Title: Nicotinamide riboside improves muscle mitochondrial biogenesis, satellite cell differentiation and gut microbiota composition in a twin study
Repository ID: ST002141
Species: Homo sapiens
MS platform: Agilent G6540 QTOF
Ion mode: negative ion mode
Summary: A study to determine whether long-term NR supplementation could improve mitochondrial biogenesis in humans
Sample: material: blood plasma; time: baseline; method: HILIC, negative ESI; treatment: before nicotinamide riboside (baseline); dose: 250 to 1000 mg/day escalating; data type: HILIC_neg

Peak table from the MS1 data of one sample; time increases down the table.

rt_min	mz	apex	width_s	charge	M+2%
9.05	644.999	8.3e2	4	-	-
9.06	572.995	9.2e2	22	-	-
9.06	528.994	8.4e2	26	-	-
9.07	530.997	8.7e2	17	-	-
9.08	356.995	1.1e3	17	-	-
9.08	324.993	8.6e2	23	-	-
9.08	436.996	8.3e2	19	-	-
9.09	418.990	9.0e2	7	-	-
9.10	444.993	8.3e2	7	-	-
9.12	320.995	8.4e2	20	-	-
9.14	576.995	9.0e2	12	-	-
9.15	294.987	1.1e3	35	-	-
9.16	452.989	9.0e2	4	-	-
9.17	417.001	8.3e2	5	-	-
9.18	402.990	8.4e2	6	-	-
9.18	388.994	8.3e2	9	-	-
9.19	414.999	9.5e2	19	-	-
9.19	489.000	8.4e2	7	-	-
9.19	552.997	8.3e2	7	-	-
9.20	440.993	9.9e2	12	-	-
9.20	450.991	9.6e2	16	-	-
9.21	318.983	1.2e3	4	-	-
9.21	276.993	1.1e3	4	-	-
9.21	268.988	9.9e2	26	-	-
9.22	245.001	1.0e3	4	-	-
9.23	258.999	8.6e2	13	-	-
9.23	482.991	8.4e2	3	-	-
9.24	432.995	1.1e3	10	-	-
9.24	498.995	8.7e2	23	-	-
9.25	550.996	8.3e2	13	-	-
9.26	244.987	1.2e3	23	-	-
9.26	386.992	8.7e2	4	-	-
9.27	515.000	8.5e2	35	-	-
9.28	374.992	1.1e3	35	-	-
9.28	400.994	9.4e2	11	-	-
9.28	588.993	8.9e2	9	-	-
9.28	542.997	8.6e2	31	-	-
9.29	504.997	8.9e2	17	-	-
9.30	484.996	8.2e2	7	-	-
9.31	454.998	9.1e2	15	-	-
9.33	388.997	1.0e3	35	-	-
9.33	390.997	9.1e2	28	-	-
9.34	550.992	8.9e2	9	-	-
9.35	338.995	9.7e2	23	-	-
9.35	566.999	9.1e2	23	-	-
9.36	500.995	8.5e2	56	-	-
9.37	440.998	8.8e2	12	-	-
9.37	354.995	8.4e2	7	-	-
9.37	472.995	8.2e2	59	-	-
9.38	382.998	1.0e3	40	-	-
9.38	438.995	9.2e2	9	-	-
9.38	400.992	8.4e2	17	-	-
9.38	274.994	8.4e2	12	-	-
9.40	467.000	9.4e2	22	-	-
9.41	504.994	9.3e2	12	-	-
9.41	300.995	8.8e2	7	-	-
9.41	322.991	8.5e2	17	-	-
9.42	318.986	9.6e2	15	-	-
9.42	356.993	9.2e2	7	-	-
9.44	244.985	1.0e3	10	-	-
9.45	342.987	8.5e2	20	-	-
9.46	392.994	8.8e2	21	-	-
9.46	406.993	8.2e2	3	-	-
9.47	259.000	8.9e2	2	-	-
9.47	306.997	8.7e2	18	-	-
9.47	386.996	8.5e2	12	-	-
9.48	358.995	1.1e3	64	-	-
9.48	268.987	9.7e2	21	-	-
9.49	458.989	1.1e3	10	-	-
9.49	440.994	1.0e3	15	-	-
9.49	226.994	9.5e2	17	-	-
9.49	396.994	8.8e2	19	-	-
9.50	296.996	8.8e2	17	-	-
9.51	372.990	8.5e2	5	-	-
9.52	244.991	9.4e2	4	-	-
9.52	434.999	9.1e2	9	-	-
9.52	495.008	8.6e2	4	-	-
9.52	565.004	8.3e2	6	-	-
9.53	356.990	8.7e2	6	-	-
9.55	386.990	8.6e2	5	-	-
9.56	729.002	8.6e2	17	-	-
9.56	406.994	8.5e2	5	-	-
9.56	605.000	8.4e2	54	-	-
9.57	276.993	1.0e3	30	-	-
9.57	256.987	9.8e2	26	-	-
9.57	474.987	8.5e2	4	-	-
9.57	422.990	8.3e2	6	-	-
9.59	382.993	8.4e2	4	-	-
9.59	508.994	8.4e2	12	-	-
9.60	405.000	8.4e2	3	-	-
9.61	568.998	8.6e2	29	-	-
9.62	408.993	9.9e2	43	-	-
9.62	540.994	9.4e2	45	-	-
9.63	376.988	1.1e3	19	-	-
9.63	340.999	8.6e2	10	-	-
9.63	368.990	8.4e2	15	-	-
9.66	504.999	8.6e2	8	-	-
9.67	663.001	9.2e2	17	-	-
9.67	374.988	9.2e2	6	-	-
9.68	536.997	9.4e2	24	-	-
9.68	296.998	8.5e2	26	-	-
9.69	440.994	1.0e3	8	-	-
9.69	318.989	1.0e3	9	-	-
9.69	432.997	9.3e2	10	-	-
9.70	324.991	9.2e2	4	-	-
9.70	486.995	8.2e2	6	-	-
9.71	532.988	8.4e2	7	-	-
9.73	400.999	8.4e2	8	-	-
9.74	386.996	8.4e2	13	-	-
9.75	356.997	1.3e3	28	-	-
9.76	582.996	8.9e2	18	-	-
9.76	274.991	8.7e2	6	-	-
9.77	292.989	8.8e2	26	-	-
9.78	450.994	9.2e2	23	-	-
9.78	490.995	8.5e2	25	-	-
9.79	338.998	9.1e2	4	-	-
9.80	524.993	8.4e2	17	-	-
9.81	314.990	1.1e3	9	-	-
9.81	286.991	8.3e2	5	-	-
9.82	540.991	9.0e2	9	-	-
9.83	324.993	1.1e3	26	-	-
9.83	391.000	1.0e3	12	-	-
9.83	410.990	9.2e2	6	-	-
9.83	510.997	8.6e2	55	-	-
9.84	368.993	9.4e2	12	-	-
9.85	226.995	1.2e3	10	-	-
9.86	396.995	8.7e2	6	-	-
9.86	406.995	8.7e2	20	-	-
9.86	587.008	8.5e2	8	-	-
9.87	402.998	8.8e2	5	-	-
9.87	346.994	8.4e2	12	-	-
9.88	314.988	8.8e2	9	-	-
9.89	452.995	1.0e3	18	-	-
9.89	468.994	8.6e2	57	-	-
9.90	304.988	8.9e2	4	-	-
9.92	424.996	8.5e2	22	-	-
9.92	540.997	8.4e2	8	-	-
9.93	416.995	9.3e2	16	-	-
9.94	312.992	9.4e2	18	-	-
9.94	436.997	8.9e2	17	-	-
9.94	659.003	8.5e2	6	-	-
9.95	294.985	9.5e2	24	-	-
9.95	344.990	8.7e2	7	-	-
9.95	538.999	8.5e2	16	-	-
9.95	633.000	8.3e2	10	-	-
9.96	374.991	1.1e3	34	-	-
9.96	300.993	1.0e3	22	-	-
9.96	418.991	9.3e2	20	-	-
9.96	498.999	8.8e2	28	-	-
9.97	490.995	9.9e2	25	-	-
9.97	470.997	8.8e2	18	-	-
9.97	376.989	8.8e2	16	-	-
9.97	438.995	8.5e2	4	-	-
9.98	473.000	1.0e3	21	-	-
9.98	466.997	9.3e2	11	-	-
9.98	350.994	8.8e2	4	-	-
9.99	456.993	9.5e2	9	-	-
9.99	505.001	8.8e2	23	-	-
9.99	384.995	8.3e2	28	-	-
10.00	441.000	8.3e2	12	-	-
10.01	403.003	9.9e2	6	-	-
10.01	354.990	9.4e2	6	-	-
10.03	341.000	1.0e3	16	-	-
10.04	595.002	1.0e3	11	-	-
10.04	400.991	8.6e2	9	-	-
10.05	342.986	8.3e2	16	-	-
10.05	439.001	8.2e2	4	-	-
10.06	423.001	9.1e2	2	-	-
10.07	180.988	9.4e2	4	-	-
10.07	322.997	8.7e2	6	-	-
10.08	404.997	8.5e2	21	-	-
10.09	326.988	1.0e3	5	-	-
10.09	382.996	8.2e2	26	-	-
10.10	390.996	9.8e2	12	-	-
10.10	412.993	9.7e2	5	-	-
10.11	507.002	8.9e2	6	-	-
10.11	480.995	8.7e2	26	-	-
10.12	423.001	1.1e3	4	-	-
10.12	314.990	9.0e2	17	-	-
10.12	452.999	8.7e2	24	-	-
10.13	356.993	1.2e3	21	-	-
10.13	489.000	8.4e2	5	-	-
10.14	350.993	8.9e2	16	-	-
10.15	276.993	1.1e3	4	-	-
10.15	230.987	1.0e3	15	-	-
10.15	228.993	9.0e2	9	-	-
10.15	626.999	8.9e2	23	-	-
10.16	432.994	9.6e2	34	-	-
10.16	510.998	8.5e2	21	-	-
10.17	410.992	9.4e2	7	-	-
10.17	318.985	8.9e2	6	-	-
10.17	522.997	8.3e2	20	-	-
10.19	262.993	8.2e2	16	-	-
10.21	344.984	9.4e2	21	-	-
10.21	526.996	9.3e2	18	-	-
10.22	394.985	9.8e2	5	-	-
10.22	292.990	9.7e2	15	-	-
10.22	613.005	9.0e2	15	-	-
10.23	332.997	9.0e2	13	-	-
10.25	338.992	1.2e3	9	-	-
